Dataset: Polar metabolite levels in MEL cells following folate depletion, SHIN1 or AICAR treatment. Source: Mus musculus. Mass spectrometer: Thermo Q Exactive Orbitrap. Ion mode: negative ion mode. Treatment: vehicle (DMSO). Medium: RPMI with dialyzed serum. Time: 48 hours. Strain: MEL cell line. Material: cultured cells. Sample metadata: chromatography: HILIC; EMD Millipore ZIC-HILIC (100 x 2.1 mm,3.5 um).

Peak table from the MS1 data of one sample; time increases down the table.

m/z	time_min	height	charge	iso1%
364.088	7.29	3.6e5	-	-
193.035	7.29	3.5e5	-	-
372.038	7.29	3.4e5	-	-
169.025	7.29	3.3e5	-	-
348.038	7.29	3.3e5	-	-
131.035	7.29	3.1e5	-	-
295.066	7.29	3.1e5	-	-
274.056	7.29	2.9e5	-	-
284.041	7.29	2.8e5	-	-
419.063	7.29	2.6e5	-	-
232.046	7.29	2.6e5	-	-
278.051	7.29	2.5e5	-	-
272.040	7.29	2.4e5	-	-
347.042	7.29	2.4e5	-	-
316.067	7.29	2.4e5	-	-
192.051	7.29	2.4e5	-	-
126.019	7.29	2.3e5	-	-
204.015	7.29	2.3e5	-	-
319.047	7.29	2.1e5	-	-
171.066	7.29	2.1e5	-	-
246.061	7.29	2.0e5	-	-
255.062	7.29	2.0e5	-	-
362.073	7.29	1.8e5	-	-
427.062	7.29	1.8e5	-	-
198.040	7.29	1.7e5	-	-
192.033	7.29	1.6e5	-	-
256.046	7.29	1.6e5	-	-
270.074	7.29	1.6e5	-	-
276.072	7.29	1.6e5	-	-
184.025	7.29	1.6e5	-	-
264.072	7.29	1.6e5	-	-
235.057	7.29	1.5e5	-	-
303.083	7.29	1.4e5	-	-
262.056	7.29	1.3e5	-	-
313.067	7.29	1.2e5	-	-
201.040	7.29	1.2e5	-	-
322.078	7.29	1.1e5	-	-
101.024	7.33	1.0e6	-	-
361.032	7.33	9.9e5	-	-
275.040	7.33	9.2e5	-	-
148.985	7.33	9.1e5	-	-
351.057	7.33	8.8e5	-	-
128.983	7.33	8.4e5	-	-
407.063	7.33	8.3e5	-	-
320.062	7.33	8.3e5	-	-
397.038	7.33	7.9e5	-	-
200.020	7.33	7.6e5	-	-
349.041	7.33	7.2e5	-	-
320.042	7.33	6.6e5	1	26
218.030	7.33	6.5e5	-	-
139.999	7.33	6.3e5	-	-
219.014	7.33	5.8e5	-	-
263.040	7.33	5.7e5	-	-
142.014	7.33	5.6e5	-	-
238.020	7.33	5.6e5	-	-
101.005	7.33	5.5e5	-	-
227.000	7.33	5.5e5	-	-
245.030	7.33	5.0e5	-	-
360.037	7.33	4.8e5	-	-
161.045	7.33	4.5e5	-	-
86.001	7.33	4.4e5	-	-
344.062	7.33	4.3e5	-	-
112.051	7.33	3.9e5	-	-
290.051	7.33	3.5e5	-	-
259.009	7.33	3.5e5	-	-
291.035	7.33	3.3e5	-	-
199.024	7.33	2.9e5	-	-
302.051	7.33	2.9e5	-	-
113.024	7.33	2.5e5	-	-
139.015	7.33	2.4e5	-	-
128.011	7.33	2.4e5	-	-
201.004	7.33	2.3e5	-	-
170.009	7.33	2.3e5	-	-
292.067	7.33	2.1e5	-	-
271.007	7.33	1.8e5	-	-
273.072	7.33	1.8e5	-	-
388.069	7.33	1.6e5	-	-
186.041	7.33	1.6e5	-	-
273.024	7.33	1.4e5	-	-
168.030	7.33	1.3e5	-	-
248.077	7.33	1.3e5	-	-
100.012	7.33	1.3e5	-	-
360.057	7.33	1.2e5	-	-
171.041	7.37	6.7e5	-	-
112.988	7.37	6.6e5	-	-
72.993	7.37	5.3e5	-	-
393.048	7.37	4.7e5	-	-
173.056	7.37	4.4e5	-	-
116.983	7.37	4.4e5	-	-
221.066	7.37	4.2e5	-	-
323.061	7.37	4.1e5	-	-
162.041	7.37	3.4e5	-	-
333.046	7.37	2.9e5	-	-
262.028	7.37	2.7e5	-	-
243.014	7.37	2.3e5	-	-
287.040	7.37	2.2e5	-	-
255.232	7.37	2.2e5	-	-
290.032	7.37	2.1e5	-	-
233.010	7.37	1.9e5	-	-
180.975	7.37	1.9e5	-	-
